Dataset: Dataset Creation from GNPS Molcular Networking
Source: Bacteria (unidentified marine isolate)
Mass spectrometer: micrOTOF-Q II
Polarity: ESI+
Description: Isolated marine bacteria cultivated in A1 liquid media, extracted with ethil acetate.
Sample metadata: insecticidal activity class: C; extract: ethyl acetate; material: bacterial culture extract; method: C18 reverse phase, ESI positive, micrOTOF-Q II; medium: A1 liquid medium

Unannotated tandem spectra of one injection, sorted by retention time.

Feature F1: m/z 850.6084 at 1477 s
121.070 22
133.085 21
284.028 19
287.249 22
291.232 24
301.073 29
343.129 75
344.126 24
361.235 32
380.207 31
385.169 21
405.301 22
423.292 24
443.294 21
468.701 29
481.293 24
641.290 31
669.238 20
689.873 21
718.371 20
808.424 19
833.550 31
834.567 35
834.715 21
835.582 49
836.620 20
837.591 42
850.609 100

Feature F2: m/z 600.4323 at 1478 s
95.080 100
107.079 29
109.097 61
110.101 21
131.066 31
133.082 100
265.173 42
270.148 23
275.262 61
276.269 19
283.177 42
309.183 26
316.225 24
339.726 21
345.765 22
353.212 76
354.231 40
371.228 41
383.296 20
397.236 21
415.256 31
459.305 20
580.364 22
581.497 19
583.901 34
591.373 27
597.329 19
598.214 20

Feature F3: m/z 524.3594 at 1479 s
91.050 70
103.058 16
105.072 43
119.078 32
121.065 52
123.073 13
130.034 12
134.089 19
143.084 12
271.155 24
273.204 16
283.176 18
288.087 16
291.232 100
299.179 29
309.200 20
311.236 15
315.178 18
335.259 49
339.284 14
377.259 17
378.257 13
397.233 43
445.249 20
461.327 13
481.054 13
503.312 28
521.337 15

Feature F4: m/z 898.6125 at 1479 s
301.091 42
303.214 38
324.082 60
327.291 42
343.129 100
359.080 42
367.258 54
392.279 64
432.099 54
434.220 72
450.102 39
459.137 51
465.286 44
483.357 51
491.910 44
527.258 47
537.326 38
567.162 53
602.328 58
602.473 74
604.305 51
613.413 47
619.540 60
656.318 44
662.432 39
843.141 90
882.599 88
883.444 46

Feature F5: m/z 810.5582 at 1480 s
271.124 5
309.180 6
343.119 6
353.243 7
355.257 5
415.291 5
427.374 5
437.223 6
496.775 5
515.366 5
555.177 5
574.248 5
653.303 7
653.812 6
661.824 5
663.272 5
664.316 9
664.461 7
664.805 14
665.016 6
727.400 5
761.522 6
780.314 5
789.702 5
793.533 15
794.530 20
795.516 6
810.549 100

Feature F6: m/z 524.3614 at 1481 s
91.052 10
93.063 18
103.050 9
105.065 12
107.067 8
109.093 8
119.046 21
121.064 83
130.040 11
133.083 34
274.222 8
279.164 10
283.176 10
288.081 9
290.195 8
291.231 100
292.241 9
299.181 13
309.193 23
313.341 8
325.191 13
327.195 22
335.259 37
343.207 11
353.222 23
441.260 11
449.332 9
503.291 15

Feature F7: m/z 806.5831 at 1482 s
107.092 4
117.099 4
135.085 5
287.256 4
300.185 8
321.969 4
343.129 12
385.090 4
397.226 10
441.263 6
455.358 4
459.135 4
463.274 5
529.308 4
616.203 4
619.496 5
637.428 4
642.325 9
664.834 4
679.252 4
745.518 5
768.358 4
789.534 20
790.556 32
791.556 14
793.541 12
802.425 4
806.579 100

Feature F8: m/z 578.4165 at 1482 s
91.053 20
105.070 27
109.109 28
121.067 18
133.091 63
243.161 17
276.275 18
277.223 34
278.223 27
283.173 24
309.201 35
338.301 28
339.282 23
353.214 18
397.243 26
441.271 24
447.259 67
448.255 35
469.392 21
515.360 18
529.347 17
541.347 22
559.376 100
560.394 73
562.401 22
565.359 22
576.409 45
578.409 47

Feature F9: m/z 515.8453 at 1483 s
104.062 37
121.060 31
254.037 40
255.199 29
265.217 30
267.165 39
273.225 31
279.220 27
284.111 30
291.228 100
297.167 31
322.139 56
322.210 60
332.190 28
334.237 32
340.140 38
343.127 76
355.284 53
370.290 30
373.261 31
387.088 30
447.297 30
473.239 48
481.259 31
485.197 27
499.080 30
513.342 27
514.166 27

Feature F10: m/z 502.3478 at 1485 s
91.044 12
93.064 16
103.054 19
104.055 12
107.083 8
117.082 8
119.097 8
121.066 53
133.088 45
158.102 8
265.166 10
284.175 9
289.267 10
291.237 100
292.234 24
309.194 27
317.235 10
323.181 9
335.255 16
341.182 11
353.228 12
371.305 10
379.293 8
441.273 15
474.272 12
484.407 8
485.328 10
500.381 33

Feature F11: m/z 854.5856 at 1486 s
121.057 40
123.089 30
262.174 18
271.216 20
304.091 17
324.318 20
343.113 26
344.126 22
370.061 17
384.169 19
387.176 22
397.241 21
427.372 19
437.295 20
461.190 18
493.356 24
542.327 16
556.390 37
663.271 24
772.604 21
790.582 17
795.022 18
797.496 31
834.187 34
837.512 29
838.563 100
839.517 20
850.737 19

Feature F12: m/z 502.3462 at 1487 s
91.051 21
93.065 12
105.061 9
107.043 9
117.087 10
118.073 6
119.041 6
121.066 60
133.089 36
279.152 10
283.182 8
289.243 10
291.232 100
292.232 18
293.232 10
299.199 7
307.173 7
309.187 16
317.236 6
335.260 12
353.211 10
371.230 7
429.238 7
451.242 6
459.266 6
460.290 10
485.305 7
500.401 8

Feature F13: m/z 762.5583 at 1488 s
131.082 1
133.083 2
291.153 2
299.092 1
303.122 1
309.188 4
315.244 1
337.136 1
339.253 1
343.147 2
345.141 1
362.131 1
441.257 2
467.336 2
504.061 1
547.341 2
591.352 2
605.364 1
665.287 1
732.259 1
745.526 25
746.533 15
747.510 2
748.537 3
749.504 9
750.520 2
760.558 5
762.555 100

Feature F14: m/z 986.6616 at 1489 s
94.064 3
102.061 3
133.080 5
175.110 3
221.150 3
247.194 3
274.228 3
291.233 21
292.230 7
299.187 3
309.178 4
337.123 3
343.131 7
374.782 3
404.125 3
425.310 3
469.386 3
492.186 4
525.845 3
551.288 3
768.305 3
855.386 3
869.586 3
875.478 3
969.605 5
970.636 7
971.642 3
986.658 100

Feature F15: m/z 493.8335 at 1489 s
97.058 13
103.057 13
107.084 20
119.079 24
130.041 100
131.048 12
166.048 13
245.016 10
248.046 11
281.156 12
288.186 15
291.236 46
316.146 15
317.239 19
343.137 10
351.159 11
359.108 19
392.241 12
409.303 28
415.305 22
423.313 11
439.365 11
459.211 12
475.444 11
477.273 10
479.521 12
491.369 10
492.303 17

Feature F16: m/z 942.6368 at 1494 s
107.082 19
121.070 20
124.077 20
131.971 21
133.084 64
148.081 22
263.121 18
291.237 45
292.219 45
339.164 20
342.078 23
378.143 21
384.149 23
423.307 29
446.331 23
469.333 29
483.363 27
499.286 19
506.652 20
512.337 18
522.149 18
551.323 30
566.387 17
697.335 19
926.621 57
927.627 100
928.570 31
942.636 22

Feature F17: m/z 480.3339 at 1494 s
91.052 16
93.068 14
95.082 10
103.055 9
104.060 7
105.064 22
107.048 29
119.065 11
121.062 62
127.144 6
131.071 16
133.088 41
273.213 17
279.154 10
289.243 8
291.230 100
292.228 34
309.193 15
317.241 8
335.254 21
341.206 6
343.136 8
344.222 7
353.215 10
367.290 6
429.245 9
459.272 19
478.323 7

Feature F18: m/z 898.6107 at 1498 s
89.064 16
91.052 20
131.026 18
291.237 28
292.234 95
327.200 37
332.285 38
343.129 30
344.213 16
355.163 26
357.228 15
359.100 15
361.099 16
384.153 33
385.216 16
408.314 16
424.358 22
441.320 17
490.176 16
518.371 15
557.377 16
571.625 16
599.286 15
621.257 16
788.512 17
881.586 16
882.593 68
883.589 100

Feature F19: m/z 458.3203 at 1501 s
91.051 29
93.065 21
95.079 12
103.056 16
105.068 16
107.083 32
119.086 10
121.064 60
125.135 11
127.149 8
133.083 19
147.094 10
150.089 8
273.218 12
291.234 100
292.243 21
293.140 8
309.200 10
315.177 25
317.246 11
335.256 14
341.177 12
354.228 10
385.229 8
397.228 10
407.204 12
421.340 11
451.215 16

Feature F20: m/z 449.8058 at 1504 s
91.045 12
105.072 15
107.098 15
108.113 14
119.084 39
123.106 12
133.080 13
143.092 13
257.126 15
271.149 14
283.167 13
290.213 14
294.958 12
295.058 13
295.232 13
297.191 12
313.261 13
315.171 13
318.098 12
318.214 14
327.214 34
337.214 22
349.216 37
350.248 14
375.243 47
430.277 13
431.301 100
432.303 67

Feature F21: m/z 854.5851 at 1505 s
91.049 8
105.071 3
119.083 4
121.066 14
122.064 4
131.065 4
133.080 9
147.077 6
148.081 6
247.203 4
291.231 24
292.233 13
309.186 6
335.264 4
353.211 5
397.252 6
441.258 4
469.357 6
555.396 4
600.397 3
794.541 4
837.551 13
838.553 68
838.823 4
839.568 34
840.566 10
850.727 3
854.580 100

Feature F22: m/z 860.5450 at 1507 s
113.083 74
115.070 74
130.041 67
270.032 83
291.170 89
296.243 67
316.125 100
333.197 80
353.268 81
358.167 67
361.244 74
371.217 61
375.933 78
383.104 74
399.194 87
442.252 67
455.310 81
469.150 65
516.208 91
545.266 63
575.501 63
579.428 89
638.325 65
664.282 80
668.555 70
715.510 81
728.474 76
775.422 76

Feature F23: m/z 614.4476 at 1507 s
115.052 12
133.108 13
271.211 20
283.174 22
288.120 14
301.166 21
314.280 15
315.183 12
316.179 45
317.211 14
321.143 23
335.251 15
343.131 54
343.239 13
359.280 20
367.244 13
397.325 14
399.158 14
415.256 13
423.273 15
439.341 17
595.360 14
596.455 13
597.186 15
597.426 100
598.425 35
599.429 18
612.384 18

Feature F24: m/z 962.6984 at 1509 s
109.101 49
123.113 21
133.081 52
343.134 28
347.207 21
352.126 23
438.335 23
441.305 20
443.280 21
485.294 24
523.375 26
527.220 21
532.271 21
576.789 25
580.128 22
582.099 23
605.612 22
646.487 29
648.238 23
658.187 24
686.211 21
767.412 24
797.336 40
815.542 33
849.495 23
855.637 21
928.678 100
962.710 63

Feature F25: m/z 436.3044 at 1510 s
91.051 19
92.057 8
103.058 9
105.078 16
117.128 8
121.060 51
126.037 11
127.145 8
133.078 8
147.087 12
273.249 8
277.211 10
282.227 8
291.234 77
299.188 15
301.141 100
302.163 10
323.191 11
327.199 11
328.201 8
339.251 19
342.161 12
375.206 9
397.232 12
415.235 16
416.351 9
419.228 10
434.371 18

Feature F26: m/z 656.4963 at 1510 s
93.037 5
97.057 6
120.073 5
130.036 5
291.226 12
301.141 5
321.149 18
322.149 24
331.237 9
343.133 83
344.119 13
384.150 5
407.282 9
442.764 5
444.050 5
445.367 9
500.452 5
524.373 5
534.785 5
541.338 5
603.407 5
618.464 5
639.487 24
640.348 5
640.479 20
642.377 5
654.379 6
656.496 100

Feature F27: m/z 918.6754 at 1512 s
95.007 33
287.137 31
305.987 42
327.142 32
338.263 38
340.292 25
343.127 100
345.221 28
353.247 26
361.188 32
384.140 25
420.167 26
421.236 24
424.342 30
437.056 26
444.984 26
485.340 29
507.343 26
609.524 25
613.392 26
621.261 26
626.094 25
677.322 32
691.426 25
723.238 25
883.459 39
884.637 68
886.633 33

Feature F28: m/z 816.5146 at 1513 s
107.958 3
123.109 3
285.996 4
290.059 3
317.078 3
355.116 3
356.277 3
371.362 3
375.179 3
384.163 3
386.345 3
402.251 3
415.210 4
417.187 3
423.318 4
424.312 3
436.220 4
441.763 4
500.266 3
519.144 3
551.288 4
552.301 3
597.324 3
621.282 3
638.003 3
731.392 5
799.612 4
816.514 100

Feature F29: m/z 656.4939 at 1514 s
99.075 4
101.090 5
115.072 9
157.124 6
273.201 3
287.145 3
291.222 6
309.225 6
321.146 8
331.246 6
338.094 4
343.136 27
344.129 7
349.266 3
358.263 4
359.112 3
381.234 3
381.329 3
384.167 4
389.292 4
475.713 3
518.325 3
637.387 5
639.463 24
640.483 4
641.462 6
654.393 5
656.494 100

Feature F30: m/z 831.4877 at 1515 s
89.063 9
111.110 8
276.904 6
278.865 7
321.087 5
325.199 6
333.185 7
339.246 9
345.092 7
398.299 6
445.332 6
450.673 6
464.870 8
467.089 6
480.506 6
484.276 6
485.325 9
513.381 6
606.502 5
624.156 6
649.414 6
659.164 6
674.298 5
797.183 8
812.708 6
817.411 6
829.627 8
831.489 100

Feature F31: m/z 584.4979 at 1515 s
108.077 2
110.059 5
118.082 3
126.090 2
285.210 2
287.262 3
307.194 2
330.171 2
343.124 4
382.201 2
384.306 4
397.361 3
397.448 2
403.681 2
415.253 5
440.408 2
489.813 2
511.366 2
517.329 2
552.402 2
566.512 2
567.476 3
568.400 5
569.429 12
570.420 7
581.389 2
582.463 3
584.495 100

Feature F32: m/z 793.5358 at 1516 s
106.110 55
130.041 100
179.921 46
274.238 44
289.256 43
291.239 94
299.186 62
307.175 43
310.202 71
421.295 43
423.295 83
425.249 46
441.271 47
480.229 46
485.312 73
498.334 49
499.314 56
510.288 46
513.449 56
527.279 44
547.078 50
603.450 43
605.531 53
623.376 43
667.396 60
683.162 44
760.500 45
778.533 75

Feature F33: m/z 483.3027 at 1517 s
95.088 3
116.051 24
119.081 5
121.073 5
133.100 4
156.149 6
172.111 4
286.911 2
291.212 5
310.160 100
311.173 20
339.268 8
340.257 6
345.133 3
358.290 4
366.224 3
369.269 2
384.225 2
411.325 21
412.330 6
427.324 4
428.331 14
429.335 18
430.348 6
465.298 20
466.299 4
481.241 3
483.308 62

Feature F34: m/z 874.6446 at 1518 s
227.886 45
265.275 42
270.030 48
311.124 86
331.150 41
343.123 53
344.236 42
427.217 44
433.113 44
459.263 51
461.109 51
470.241 47
485.310 61
487.151 53
529.392 41
555.272 47
599.261 59
725.588 64
727.484 40
771.523 40
778.561 44
784.335 41
786.132 41
809.364 48
840.624 100
841.624 61
842.621 40
860.569 49

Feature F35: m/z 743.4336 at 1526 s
107.089 1
264.169 1
302.201 1
311.125 1
321.240 1
335.238 1
338.092 3
341.223 1
348.146 1
397.268 1
423.301 1
429.290 2
445.268 1
446.264 1
464.344 1
470.335 1
485.341 1
486.283 1
497.359 1
517.232 1
518.235 1
564.378 1
707.529 1
710.464 1
739.704 1
740.457 1
741.446 6
743.436 100

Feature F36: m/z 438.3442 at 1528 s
95.082 28
100.107 20
105.072 17
107.039 15
109.097 25
112.034 16
133.081 33
227.198 27
255.124 17
275.999 16
279.228 15
284.213 16
297.219 15
299.214 78
301.142 50
302.143 27
324.084 49
325.092 29
329.213 20
353.150 17
359.280 19
360.298 15
377.254 18
384.156 18
399.183 15
419.332 45
421.309 100
422.333 18

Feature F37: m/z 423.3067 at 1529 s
91.051 2
95.083 2
105.071 2
107.077 1
108.056 1
109.108 1
115.050 1
117.066 2
119.082 2
269.204 1
289.184 1
290.233 1
298.227 1
310.865 1
312.184 1
321.254 1
339.262 2
353.277 2
371.290 30
372.304 7
374.727 1
375.243 1
387.280 1
389.316 1
407.301 1
421.033 1
421.288 1
423.308 100

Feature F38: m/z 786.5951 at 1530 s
95.084 4
109.117 2
117.087 4
121.099 6
133.088 3
264.075 3
295.223 2
297.290 2
309.194 5
353.214 4
354.213 3
381.338 4
386.383 2
388.285 2
390.318 3
423.313 8
438.169 2
469.417 3
503.307 3
523.186 3
618.541 3
663.485 3
751.546 40
752.555 32
753.563 6
753.801 3
769.383 3
786.591 100

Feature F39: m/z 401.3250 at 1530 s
81.070 3
91.051 7
93.070 7
99.047 4
107.055 4
113.115 4
115.113 4
119.081 4
121.093 10
125.106 4
133.097 5
259.186 6
277.217 43
278.222 14
279.215 6
295.226 47
296.228 24
298.181 4
299.224 3
316.132 3
322.179 4
345.157 3
365.303 28
366.316 5
381.381 4
382.081 4
383.292 5
399.271 100

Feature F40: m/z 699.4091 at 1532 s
99.049 1
111.104 1
126.091 1
282.071 1
301.223 1
341.231 1
355.234 1
365.240 1
369.411 1
370.084 1
399.248 1
423.304 9
424.302 2
425.311 1
441.375 1
445.309 1
451.164 1
466.274 1
469.240 1
494.254 1
548.289 1
663.505 2
664.505 1
683.456 1
696.507 1
697.415 4
697.640 1
699.407 100

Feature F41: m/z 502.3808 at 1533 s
91.049 5
93.064 5
103.051 5
105.070 4
107.040 4
118.070 3
119.054 3
121.064 10
133.088 8
135.115 3
259.197 2
271.145 3
275.231 2
277.210 9
291.232 22
292.242 2
315.181 5
317.237 2
321.238 7
335.261 9
359.206 100
360.214 15
361.203 3
373.223 4
379.283 2
483.261 3
485.344 81
486.347 10

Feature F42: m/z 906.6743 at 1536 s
117.080 67
270.031 67
311.138 100
312.120 61
316.814 61
319.096 68
373.362 55
391.224 56
423.315 59
425.201 58
430.095 48
436.216 56
454.318 48
467.343 52
507.346 89
509.166 58
595.245 48
620.459 64
654.413 65
689.342 67
695.295 58
709.295 80
781.909 50
799.448 59
849.304 58
890.829 50
891.674 82
892.302 50

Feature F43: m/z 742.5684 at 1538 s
95.082 5
99.077 3
105.069 3
108.095 3
109.096 4
117.090 4
133.081 6
289.223 3
337.306 3
343.154 3
361.238 3
381.344 4
383.333 3
415.253 3
423.308 19
424.319 7
425.324 3
459.286 9
460.166 3
460.269 5
509.527 3
589.156 5
685.422 3
707.528 100
708.539 42
709.533 15
740.572 4
742.564 90

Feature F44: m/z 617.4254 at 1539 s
133.080 32
273.229 20
283.159 14
291.233 100
292.245 22
313.203 84
314.212 24
319.228 22
321.136 17
335.254 29
336.253 27
343.125 38
353.218 16
359.198 14
385.255 19
405.323 21
457.333 23
458.341 15
460.316 18
485.318 15
491.287 43
492.279 21
585.399 34
601.418 20
602.373 18
614.369 15
615.421 22
617.418 73

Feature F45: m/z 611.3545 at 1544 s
102.051 1
107.088 1
116.070 1
270.032 1
277.140 1
287.096 1
306.762 1
311.125 1
315.184 1
318.039 1
343.129 1
343.203 1
361.243 3
362.249 2
365.264 1
381.343 1
404.237 1
417.230 1
428.249 2
458.270 1
479.356 1
483.454 1
538.318 1
538.752 1
575.436 1
608.177 1
609.359 2
611.355 100

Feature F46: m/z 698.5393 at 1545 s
95.079 4
96.080 3
117.102 5
133.089 9
275.269 4
293.284 3
298.718 3
337.306 5
338.303 4
343.135 5
353.223 4
371.239 4
372.242 3
382.332 3
397.251 6
401.092 3
415.250 13
423.303 23
425.353 3
514.406 3
558.390 3
575.478 3
620.471 3
661.405 3
663.508 100
664.505 55
665.499 14
698.543 61

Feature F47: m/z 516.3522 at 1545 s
103.038 44
104.040 7
105.062 15
107.053 8
118.095 7
121.067 7
131.068 7
171.116 7
175.099 10
270.032 10
271.147 11
291.236 42
292.226 8
296.240 7
309.170 18
309.251 8
318.167 10
327.186 20
328.185 7
341.277 9
373.185 100
374.187 43
383.227 9
465.306 16
482.305 7
499.340 14
500.307 7
514.354 9

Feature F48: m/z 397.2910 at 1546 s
98.092 48
98.982 56
105.075 100
122.060 41
143.070 44
146.017 56
262.151 35
266.131 39
271.150 45
272.183 43
290.166 39
291.240 37
296.290 45
317.209 52
329.274 57
335.199 53
338.064 37
342.392 49
347.228 56
358.137 48
361.279 47
364.239 40
365.186 51
383.128 60
394.235 55
394.428 52
395.262 55
395.452 47

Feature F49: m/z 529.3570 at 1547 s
119.085 37
121.065 46
273.152 31
276.090 31
290.159 36
291.230 100
292.112 27
292.235 43
315.184 33
335.244 29
339.288 28
341.197 27
343.125 35
353.073 27
359.098 27
359.192 51
383.334 33
384.307 55
385.327 32
391.207 31
403.224 86
404.255 30
467.364 29
494.354 30
510.403 50
511.369 75
513.339 37
527.341 84

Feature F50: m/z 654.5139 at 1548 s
95.083 6
133.085 6
275.272 8
284.173 5
293.294 4
316.128 8
321.151 33
322.143 10
337.315 4
339.138 4
343.131 14
362.190 5
371.225 29
372.221 4
375.253 4
381.331 5
421.302 5
422.327 5
492.373 4
531.430 4
585.405 4
602.408 12
603.399 5
604.429 5
619.479 100
620.478 36
621.478 7
654.515 34

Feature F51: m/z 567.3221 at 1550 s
159.135 1
270.029 8
280.117 1
284.928 1
313.068 1
318.076 1
319.245 1
339.101 1
343.136 1
357.142 2
377.254 1
377.370 1
378.259 1
411.299 1
413.309 1
432.092 1
442.251 1
462.335 1
501.367 1
504.814 1
511.170 1
520.507 1
547.401 1
553.427 1
559.686 1
561.968 1
565.330 5
567.329 100
